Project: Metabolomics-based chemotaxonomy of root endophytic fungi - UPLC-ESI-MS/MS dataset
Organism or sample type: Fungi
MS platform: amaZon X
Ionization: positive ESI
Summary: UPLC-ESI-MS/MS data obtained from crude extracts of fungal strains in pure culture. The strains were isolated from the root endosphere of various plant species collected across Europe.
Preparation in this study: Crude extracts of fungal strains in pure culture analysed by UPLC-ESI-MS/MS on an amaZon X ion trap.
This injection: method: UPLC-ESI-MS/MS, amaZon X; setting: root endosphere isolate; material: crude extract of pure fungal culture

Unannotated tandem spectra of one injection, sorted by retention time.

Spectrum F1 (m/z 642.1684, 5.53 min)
282.065 0.12, 347.059 0.19, 503.085 0.13, 519.020 0.17, 525.997 0.10, 531.968 0.24, 539.100 0.11, 541.992 0.10, 570.969 0.42, 577.913 0.10, 606.026 0.37, 607.027 0.40, 607.965 0.10, 623.051 0.25, 624.000 1.00, 624.753 0.14, 625.041 0.17, 626.215 0.13

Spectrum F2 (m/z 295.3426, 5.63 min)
101.126 0.04, 151.013 0.11, 158.991 0.04, 175.131 0.05, 176.106 0.04, 217.006 0.07, 219.103 0.06, 232.953 0.05, 236.009 0.04, 248.991 0.05, 259.051 1.00, 260.057 0.17, 271.984 0.04, 275.038 0.04, 275.236 0.05, 275.985 0.04, 277.083 0.58, 278.108 0.09

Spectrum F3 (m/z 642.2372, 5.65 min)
196.164 0.17, 214.127 0.12, 322.105 1.00, 323.092 0.15, 343.018 0.39, 527.081 0.12, 579.173 0.13, 580.108 0.15, 597.009 0.14, 606.068 0.24, 606.946 0.12, 609.089 0.16, 612.326 0.18, 622.130 0.43, 623.104 0.79, 624.105 0.59, 625.103 0.40, 625.999 0.17

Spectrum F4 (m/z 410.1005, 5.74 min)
187.007 0.27, 190.072 0.18, 283.146 0.29, 323.044 0.11, 331.002 0.40, 348.049 0.13, 348.998 1.00, 350.109 0.13, 364.079 0.11, 373.176 0.13, 376.077 0.19, 377.121 0.13, 379.096 0.11, 383.185 0.12, 390.182 0.32, 391.187 0.37, 392.169 0.25, 393.035 0.20

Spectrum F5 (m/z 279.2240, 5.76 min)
119.074 0.01, 151.029 0.15, 191.130 0.02, 214.015 0.02, 215.081 0.04, 217.110 0.02, 219.031 0.04, 233.089 0.01, 243.029 0.19, 244.056 0.04, 259.057 0.05, 261.075 1.00, 262.051 0.12

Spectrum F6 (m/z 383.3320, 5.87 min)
147.048 0.12, 163.026 0.06, 175.019 0.39, 191.006 0.46, 192.047 0.06, 203.029 0.22, 276.994 0.09, 291.020 0.08, 319.019 0.89, 320.032 0.08, 328.960 0.07, 334.990 0.15, 336.026 0.08, 337.023 0.18, 346.994 1.00, 347.958 0.21, 365.020 0.20, 366.003 0.10

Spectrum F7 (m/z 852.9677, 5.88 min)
380.340 0.04, 381.317 0.03, 398.333 0.21, 399.284 0.07, 560.323 0.04, 641.898 0.02, 706.403 1.00, 707.403 0.44, 708.446 0.11, 709.352 0.01, 788.956 0.02

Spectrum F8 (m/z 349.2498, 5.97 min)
131.082 0.02, 159.108 0.08, 160.051 0.03, 171.027 0.07, 172.005 0.02, 175.022 0.23, 176.065 0.04, 187.037 0.33, 188.020 0.03, 189.003 0.03, 203.044 0.05, 293.046 0.04, 303.022 0.24, 304.043 0.04, 321.043 0.18, 322.001 0.05, 331.015 1.00, 332.006 0.20

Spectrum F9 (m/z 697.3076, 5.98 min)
319.022 0.14, 331.054 0.17, 347.020 0.17, 349.001 0.16, 487.035 0.16, 493.018 0.16, 495.064 0.13, 504.059 0.12, 505.008 0.43, 508.025 0.13, 520.973 0.41, 522.030 0.14, 523.026 0.32, 575.007 0.19, 661.037 0.29, 678.097 0.14, 679.039 1.00, 680.047 0.48

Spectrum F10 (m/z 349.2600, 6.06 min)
159.049 0.09, 160.059 0.03, 161.017 0.01, 171.014 0.10, 172.073 0.01, 175.043 0.20, 176.049 0.02, 187.052 0.31, 188.049 0.02, 189.007 0.04, 202.977 0.05, 293.088 0.03, 303.037 0.19, 304.064 0.04, 321.030 0.18, 322.060 0.04, 331.009 1.00, 332.017 0.24

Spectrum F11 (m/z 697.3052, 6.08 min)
319.040 0.18, 331.047 0.20, 347.015 0.17, 493.028 0.18, 495.061 0.19, 503.012 0.24, 504.004 0.19, 505.036 0.33, 507.078 0.26, 508.112 0.14, 521.019 0.41, 522.070 0.14, 523.026 0.36, 575.016 0.19, 661.051 0.32, 662.077 0.19, 679.058 1.00, 680.045 0.28

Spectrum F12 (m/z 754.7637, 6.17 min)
371.022 0.02, 387.010 0.04, 388.058 0.03, 389.018 1.00, 503.065 0.30, 504.063 0.09, 505.050 0.07, 546.983 0.02, 560.988 0.03, 568.951 0.15, 569.485 0.21, 569.983 0.08, 570.428 0.02, 657.132 0.07, 707.078 0.03, 734.902 0.02, 735.114 0.02, 736.969 0.02

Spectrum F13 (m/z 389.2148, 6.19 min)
195.012 0.23, 195.999 0.06, 197.008 0.10, 199.043 0.06, 270.038 0.08, 285.102 0.08, 288.149 0.08, 313.944 0.05, 319.126 0.06, 343.143 0.05, 352.996 0.10, 358.928 0.05, 361.129 0.11, 362.974 0.06, 369.065 0.11, 370.143 0.15, 371.018 1.00, 372.025 0.16

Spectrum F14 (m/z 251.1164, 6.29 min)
137.078 0.15, 139.064 0.95, 149.175 0.18, 167.103 0.15, 168.038 0.21, 173.146 0.28, 174.149 0.21, 177.045 0.27, 189.132 0.15, 191.114 0.15, 203.105 0.16, 205.078 1.00, 207.180 0.14, 209.086 0.26, 221.021 0.25, 231.169 0.50, 232.010 0.27, 233.058 0.66

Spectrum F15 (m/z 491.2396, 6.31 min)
251.118 0.27, 283.089 0.53, 284.051 0.15, 299.050 0.18, 333.060 0.13, 353.069 0.17, 427.100 0.15, 445.094 0.16, 455.053 0.28, 457.173 0.14, 471.260 0.15, 472.118 0.20, 472.438 0.14, 473.083 1.00, 474.060 0.57, 474.982 0.22, 477.009 0.28, 480.476 0.13

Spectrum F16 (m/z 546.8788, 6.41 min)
263.053 0.21, 275.054 0.17, 279.026 0.15, 303.083 0.44, 319.065 0.24, 321.107 0.26, 339.104 0.16, 447.136 0.17, 465.108 0.15, 475.086 0.46, 476.102 0.16, 493.068 1.00, 494.068 0.35, 501.108 0.18, 511.043 0.23, 527.063 0.77, 528.077 0.23, 529.074 0.48

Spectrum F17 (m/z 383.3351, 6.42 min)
147.027 0.12, 162.994 0.08, 175.055 1.00, 176.013 0.05, 191.009 0.61, 191.986 0.06, 192.991 0.06, 276.914 0.05, 293.011 0.06, 305.045 0.15, 319.072 0.10, 347.043 0.40, 347.986 0.10, 350.051 0.15, 351.000 0.07, 363.998 0.07, 365.022 0.17, 366.065 0.07

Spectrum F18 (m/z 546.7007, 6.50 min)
303.080 0.04, 319.128 0.05, 337.057 0.08, 338.059 0.03, 346.990 0.04, 467.020 0.03, 491.023 0.04, 493.017 0.05, 494.109 0.04, 499.073 0.06, 500.061 0.04, 509.051 0.12, 510.102 0.07, 511.043 0.08, 527.049 0.92, 528.087 0.21, 529.055 1.00, 530.089 0.30

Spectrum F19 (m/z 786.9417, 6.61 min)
405.009 0.12, 513.019 0.09, 593.936 0.06, 607.032 0.06, 625.045 0.44, 626.032 0.18, 653.060 0.13, 681.053 0.16, 682.057 0.06, 683.028 0.05, 691.021 0.06, 709.010 0.13, 710.052 0.08, 740.047 0.07, 767.060 0.53, 768.074 1.00, 769.016 0.42, 770.066 0.07

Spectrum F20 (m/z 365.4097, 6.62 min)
131.104 0.11, 147.062 0.05, 159.015 0.47, 160.059 0.06, 175.016 0.39, 187.038 0.10, 191.038 0.10, 207.039 0.08, 300.991 0.08, 318.110 0.07, 318.992 0.31, 320.038 0.10, 329.055 0.21, 329.961 0.06, 337.023 0.23, 338.040 0.06, 347.016 1.00, 348.059 0.42

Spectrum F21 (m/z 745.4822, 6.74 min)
535.048 0.25, 551.000 0.30, 553.023 0.36, 568.987 0.45, 570.028 0.37, 581.008 0.31, 581.929 0.29, 679.095 0.34, 697.007 0.55, 698.067 0.29, 699.014 0.45, 700.014 0.23, 709.052 0.39, 717.067 0.32, 725.011 0.53, 726.037 0.43, 727.073 1.00, 728.053 0.51

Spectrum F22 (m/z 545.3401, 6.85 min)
295.084 0.08, 319.051 0.15, 321.044 0.13, 337.116 0.12, 347.024 0.37, 449.045 0.09, 463.132 0.08, 467.084 0.11, 471.073 0.09, 481.123 0.09, 485.048 0.13, 487.072 0.10, 491.072 0.22, 503.103 0.18, 509.068 0.29, 510.065 0.10, 527.055 1.00, 528.045 0.28

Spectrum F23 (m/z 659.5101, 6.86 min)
294.114 0.04, 296.132 0.06, 300.099 0.04, 397.154 0.03, 409.146 0.06, 427.185 0.05, 443.105 0.07, 545.040 0.11, 583.140 0.61, 584.135 0.14, 585.147 0.04, 611.100 1.00, 612.095 0.32, 613.131 0.04, 623.286 0.07, 624.294 0.04, 641.227 0.50, 642.226 0.15

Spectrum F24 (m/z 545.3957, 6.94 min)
263.023 0.08, 277.034 0.10, 319.023 0.38, 320.987 0.07, 337.143 0.14, 346.992 0.25, 417.082 0.11, 453.022 0.10, 467.051 0.10, 481.140 0.14, 486.044 0.13, 491.041 0.32, 492.095 0.09, 503.051 0.08, 509.085 1.00, 510.073 0.29, 527.048 0.93, 528.033 0.22

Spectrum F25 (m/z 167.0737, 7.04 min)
119.177 0.34, 147.053 1.00

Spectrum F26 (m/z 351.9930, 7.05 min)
279.947 0.08, 280.975 0.16, 281.783 0.18, 282.086 0.18, 283.132 0.14, 283.959 0.08, 284.183 0.13, 285.139 0.12, 288.186 0.15, 289.113 0.09, 293.743 0.13, 308.815 0.08, 309.342 0.36, 310.148 1.00, 311.030 0.98, 311.284 0.71, 311.735 0.46, 320.710 0.17

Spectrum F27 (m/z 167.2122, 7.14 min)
109.102 0.62, 119.145 0.98, 123.081 0.92, 125.991 0.86, 138.146 0.13, 147.054 1.00, 164.052 0.10, 165.084 0.77

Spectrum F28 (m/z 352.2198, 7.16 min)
167.103 0.26, 203.026 0.15, 278.720 0.16, 279.206 0.16, 280.148 0.18, 280.844 0.14, 282.894 0.20, 283.174 0.19, 289.745 0.15, 292.982 0.15, 309.324 1.00, 309.973 0.51, 310.795 0.78, 311.096 0.19, 332.047 0.23, 333.133 0.39, 334.135 0.14, 335.139 0.51

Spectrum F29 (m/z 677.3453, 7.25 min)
266.157 0.14, 294.092 1.00, 295.085 0.12, 312.133 0.07, 328.017 0.07, 397.079 0.08, 411.163 0.75, 412.162 0.22, 417.156 0.08, 427.147 0.07, 493.056 0.08, 595.105 0.32, 596.111 0.07, 613.130 0.16, 657.096 0.61, 658.090 0.36, 659.079 0.27, 660.044 0.16

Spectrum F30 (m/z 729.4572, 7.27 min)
503.056 0.03, 520.980 0.03, 536.046 0.03, 537.048 0.03, 553.029 0.13, 553.991 0.06, 554.991 0.03, 635.150 0.05, 636.142 0.04, 655.081 0.03, 665.050 0.05, 693.018 0.10, 693.979 0.05, 709.048 0.04, 710.101 0.04, 711.039 1.00, 712.015 0.42, 713.083 0.05

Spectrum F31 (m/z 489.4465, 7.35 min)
281.028 0.54, 282.066 0.08, 283.032 0.33, 345.107 0.09, 411.108 0.08, 427.147 0.08, 429.066 0.11, 443.117 0.26, 453.040 0.98, 454.064 0.36, 455.044 0.08, 459.107 0.19, 459.960 0.09, 461.077 0.10, 471.058 1.00, 472.044 0.37, 473.122 0.21, 481.112 0.07

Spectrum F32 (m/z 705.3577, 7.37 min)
409.149 0.06, 413.129 0.03, 415.132 0.04, 426.120 0.05, 427.180 0.04, 461.049 0.04, 462.102 0.06, 489.071 0.28, 490.071 0.11, 537.081 0.04, 609.106 0.16, 610.081 0.03, 629.057 0.03, 639.122 0.07, 640.119 0.04, 656.435 0.04, 657.108 1.00, 658.110 0.33

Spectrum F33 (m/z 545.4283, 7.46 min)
277.060 0.08, 279.021 0.08, 302.105 0.11, 319.071 0.21, 320.096 0.13, 321.030 0.08, 347.037 0.22, 451.026 0.12, 467.034 0.28, 468.100 0.14, 491.069 0.45, 492.069 0.18, 499.105 0.12, 509.083 1.00, 510.060 0.24, 511.061 0.07, 527.031 0.57, 528.056 0.15

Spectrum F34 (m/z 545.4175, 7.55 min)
277.060 0.06, 319.063 0.18, 320.038 0.10, 321.004 0.09, 347.009 0.23, 449.036 0.08, 451.045 0.10, 467.002 0.32, 468.056 0.14, 469.001 0.06, 473.090 0.07, 491.113 0.51, 492.128 0.18, 499.021 0.09, 509.049 1.00, 510.077 0.36, 527.046 0.63, 528.012 0.18

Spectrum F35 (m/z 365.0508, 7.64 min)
159.042 0.17, 160.033 0.10, 175.043 0.14, 179.058 0.13, 191.021 0.09, 277.193 0.09, 291.081 0.14, 293.196 0.10, 317.057 0.09, 319.025 0.66, 320.036 0.11, 329.146 0.12, 335.065 0.12, 336.990 0.24, 345.159 0.20, 345.963 0.09, 347.005 1.00, 348.025 0.20

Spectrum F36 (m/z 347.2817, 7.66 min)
163.071 0.05, 226.088 0.07, 275.082 0.04, 276.915 0.05, 277.166 0.06, 286.993 0.06, 295.067 0.05, 301.091 0.09, 302.175 0.05, 303.102 0.05, 314.096 0.04, 317.940 0.04, 319.038 1.00, 320.047 0.14, 327.133 0.12, 329.011 0.14, 329.997 0.07, 338.172 0.08

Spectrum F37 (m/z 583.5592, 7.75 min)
493.068 0.02, 511.084 0.04, 512.151 0.03, 519.149 0.01, 529.095 0.27, 530.122 0.13, 531.074 0.02, 537.172 0.01, 547.102 0.43, 547.573 0.01, 548.100 0.13, 549.130 0.03, 565.109 1.00, 566.089 0.30, 567.064 0.03

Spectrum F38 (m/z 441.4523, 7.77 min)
211.131 0.39, 249.180 0.10, 265.124 0.11, 267.262 0.10, 269.147 0.61, 270.164 0.19, 283.137 0.11, 335.207 0.15, 347.213 0.25, 365.201 0.16, 388.323 0.10, 405.236 0.23, 406.189 0.16, 419.121 0.15, 422.199 0.27, 423.279 1.00, 424.250 0.37, 425.253 0.22

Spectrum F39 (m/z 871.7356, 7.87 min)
599.318 0.06, 617.340 0.05, 631.332 0.05, 712.405 0.26, 713.400 0.09, 730.428 0.25, 731.435 0.11, 740.433 0.20, 741.417 0.05, 758.474 0.05, 825.502 0.52, 826.465 0.20, 827.505 0.10, 843.513 1.00, 844.513 0.29, 845.517 0.11, 853.463 0.42, 854.421 0.15

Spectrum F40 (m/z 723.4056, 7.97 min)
233.089 0.10, 294.093 0.21, 300.054 0.17, 397.090 0.13, 411.183 0.46, 412.167 0.09, 415.103 0.12, 429.151 0.30, 493.058 0.41, 593.149 0.13, 594.116 0.11, 641.129 0.25, 657.073 0.27, 658.067 0.17, 659.103 0.09, 675.037 1.00, 676.014 0.37, 705.062 0.15

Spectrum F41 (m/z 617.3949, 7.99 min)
175.051 0.09, 310.182 0.21, 311.211 0.06, 328.337 0.06, 337.834 0.06, 338.153 0.50, 339.214 0.07, 425.225 0.36, 443.244 1.00, 444.267 0.11, 494.316 0.07, 512.298 0.21, 575.820 0.06, 595.366 0.06, 598.083 0.06, 598.910 0.07, 599.152 0.18, 599.366 0.07

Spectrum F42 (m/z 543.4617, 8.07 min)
277.056 0.10, 319.126 0.16, 363.027 0.24, 451.080 0.09, 457.026 0.09, 465.043 0.13, 469.107 0.17, 483.039 0.34, 483.997 0.12, 485.051 0.09, 489.017 0.12, 497.108 0.09, 501.064 0.14, 507.045 0.23, 508.076 0.14, 525.057 1.00, 526.038 0.37, 527.064 0.08

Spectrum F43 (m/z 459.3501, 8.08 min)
223.144 0.12, 239.036 0.18, 249.039 0.07, 251.105 1.00, 252.103 0.21, 267.074 0.64, 268.097 0.13, 279.039 0.09, 320.968 0.14, 339.000 0.11, 395.167 0.17, 396.104 0.06, 405.013 0.07, 413.132 0.31, 414.143 0.12, 423.090 0.31, 441.095 0.58, 442.071 0.16

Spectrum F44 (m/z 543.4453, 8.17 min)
276.996 0.12, 291.049 0.07, 319.103 0.12, 335.034 0.08, 362.972 0.22, 364.006 0.09, 465.016 0.15, 469.061 0.09, 479.029 0.08, 483.006 0.24, 484.058 0.07, 485.019 0.13, 490.105 0.07, 501.043 0.12, 507.066 0.27, 508.145 0.10, 525.073 1.00, 526.019 0.26

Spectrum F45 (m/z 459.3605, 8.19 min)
223.131 0.10, 239.086 0.16, 249.099 0.14, 250.101 0.09, 251.081 1.00, 252.102 0.20, 267.090 0.58, 268.107 0.14, 279.112 0.08, 293.062 0.09, 321.011 0.13, 339.045 0.09, 395.126 0.21, 413.100 0.25, 423.089 0.35, 424.102 0.10, 441.096 0.53, 442.090 0.22

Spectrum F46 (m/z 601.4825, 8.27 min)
257.038 0.09, 274.080 0.15, 275.107 0.47, 292.092 0.45, 293.071 0.11, 310.146 0.20, 311.229 0.07, 316.091 0.07, 328.161 0.10, 397.165 0.08, 468.252 0.07, 496.243 0.20, 497.123 0.12, 514.169 0.16, 573.233 0.21, 583.231 1.00, 584.210 0.90, 585.217 0.18

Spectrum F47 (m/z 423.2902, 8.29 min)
195.189 0.18, 243.137 0.13, 265.027 0.12, 307.087 0.12, 335.171 0.19, 352.194 0.12, 353.198 0.20, 363.097 0.18, 377.227 0.13, 379.056 0.12, 387.238 0.15, 393.303 0.17, 395.278 0.17, 403.215 0.16, 404.209 0.22, 405.233 1.00, 406.145 0.18, 407.294 0.12

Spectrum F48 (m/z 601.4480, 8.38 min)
257.063 0.10, 274.074 0.18, 275.029 0.32, 292.097 0.29, 310.152 0.15, 316.066 0.09, 397.182 0.11, 468.201 0.09, 496.195 0.22, 514.173 0.19, 542.975 0.09, 557.325 0.10, 570.168 0.08, 582.148 0.35, 583.214 1.00, 584.184 0.75, 585.210 0.18, 599.250 0.09

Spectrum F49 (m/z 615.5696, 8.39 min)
269.145 0.03, 270.078 0.03, 288.072 0.15, 289.097 0.05, 306.079 0.12, 310.189 0.06, 397.204 0.04, 454.262 0.05, 455.278 0.03, 466.204 0.07, 467.214 0.03, 570.260 0.05, 571.268 0.35, 572.298 0.08, 587.273 0.03, 597.216 1.00, 598.196 0.34, 599.174 0.05

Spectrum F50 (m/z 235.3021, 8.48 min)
131.082 0.13, 137.125 0.13, 147.067 0.32, 151.091 0.15, 157.117 0.34, 159.074 1.00, 161.135 0.14, 167.114 0.14, 175.120 0.51, 176.088 0.17, 179.080 0.10, 185.091 0.41, 189.093 0.80, 191.092 0.53, 193.127 0.36, 203.067 0.54, 207.121 0.31, 217.185 0.30

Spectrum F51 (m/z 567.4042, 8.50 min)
333.179 0.05, 358.981 0.02, 360.137 0.02, 375.985 0.02, 377.206 0.09, 487.241 0.02, 513.159 0.06, 514.084 0.02, 531.057 0.92, 532.065 0.28, 533.139 0.06, 538.130 0.02, 544.000 0.02, 549.074 1.00, 550.021 0.24, 550.205 0.10, 550.997 0.04, 551.432 0.03

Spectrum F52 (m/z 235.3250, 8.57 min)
121.022 0.15, 131.084 0.18, 137.147 0.08, 139.098 0.09, 143.117 0.15, 157.125 0.32, 159.101 0.48, 161.073 0.24, 175.106 0.19, 176.009 0.17, 185.167 0.87, 189.139 1.00, 190.904 0.14, 191.113 0.28, 193.151 0.30, 203.078 0.36, 207.049 0.17, 217.159 0.17

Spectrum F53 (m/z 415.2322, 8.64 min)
115.077 0.03, 117.056 0.04, 119.136 1.00, 120.150 0.11, 127.059 0.07, 133.098 0.22, 134.086 0.03, 151.050 0.06, 247.072 0.09, 277.064 0.09, 279.078 0.05, 295.098 0.31, 343.124 0.02, 356.992 0.02, 395.272 0.02, 397.140 0.20, 398.172 0.03, 398.363 0.03

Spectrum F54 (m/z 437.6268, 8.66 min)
160.053 0.07, 161.077 0.05, 171.090 0.06, 227.169 0.05, 229.142 0.10, 303.047 1.00, 304.042 0.10, 345.260 0.05, 350.991 0.05, 351.182 0.05, 367.024 0.05, 393.234 0.13, 403.054 0.06, 404.209 0.05, 407.096 0.06, 419.182 0.13, 420.177 0.10, 421.251 0.16

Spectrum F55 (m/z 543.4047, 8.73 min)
277.046 0.71, 278.048 0.18, 279.067 0.96, 280.019 0.27, 281.010 0.14, 291.024 0.35, 302.081 0.17, 319.091 1.00, 320.093 0.53, 337.000 0.18, 363.020 0.27, 439.097 0.15, 465.035 0.26, 483.056 0.50, 484.004 0.17, 506.994 0.26, 525.053 0.79, 526.065 0.18

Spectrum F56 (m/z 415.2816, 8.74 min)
117.088 0.04, 119.109 1.00, 120.151 0.08, 127.068 0.08, 133.109 0.25, 150.992 0.06, 247.017 0.07, 259.044 0.07, 277.082 0.17, 278.085 0.03, 279.075 0.05, 295.052 0.28, 313.104 0.06, 371.148 0.02, 396.305 0.04, 397.192 0.17, 404.672 0.03, 405.119 0.03

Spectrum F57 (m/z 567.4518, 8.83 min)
257.134 0.01, 273.007 0.02, 461.709 0.01, 513.100 0.06, 514.132 0.02, 531.099 0.89, 532.110 0.28, 533.094 0.08, 549.098 1.00, 550.078 0.30, 550.633 0.01, 551.097 0.04

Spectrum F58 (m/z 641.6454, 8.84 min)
270.098 0.04, 288.064 0.17, 289.131 0.03, 306.066 0.09, 336.201 0.03, 423.225 0.03, 424.184 0.03, 480.176 0.06, 492.223 0.06, 506.192 0.02, 524.247 0.02, 595.248 0.02, 597.316 0.28, 598.236 0.09, 613.231 0.05, 623.242 1.00, 624.223 0.38, 625.179 0.07

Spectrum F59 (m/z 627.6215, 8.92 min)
185.044 0.05, 209.160 0.09, 272.031 0.20, 273.053 0.14, 290.088 0.35, 310.269 0.07, 338.207 0.23, 356.245 0.07, 425.260 0.07, 498.249 0.08, 522.267 0.16, 582.223 0.26, 583.247 0.16, 599.245 0.06, 609.292 0.18, 610.248 1.00, 611.235 0.26, 612.272 0.06

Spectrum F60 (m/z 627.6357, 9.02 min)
185.050 0.05, 209.202 0.07, 272.094 0.09, 273.122 0.07, 290.087 0.13, 292.110 0.04, 338.239 0.22, 356.252 0.06, 425.243 0.05, 481.236 0.04, 522.310 0.15, 582.237 0.20, 583.301 0.12, 599.222 0.04, 609.242 0.17, 610.224 1.00, 611.224 0.32, 612.212 0.06
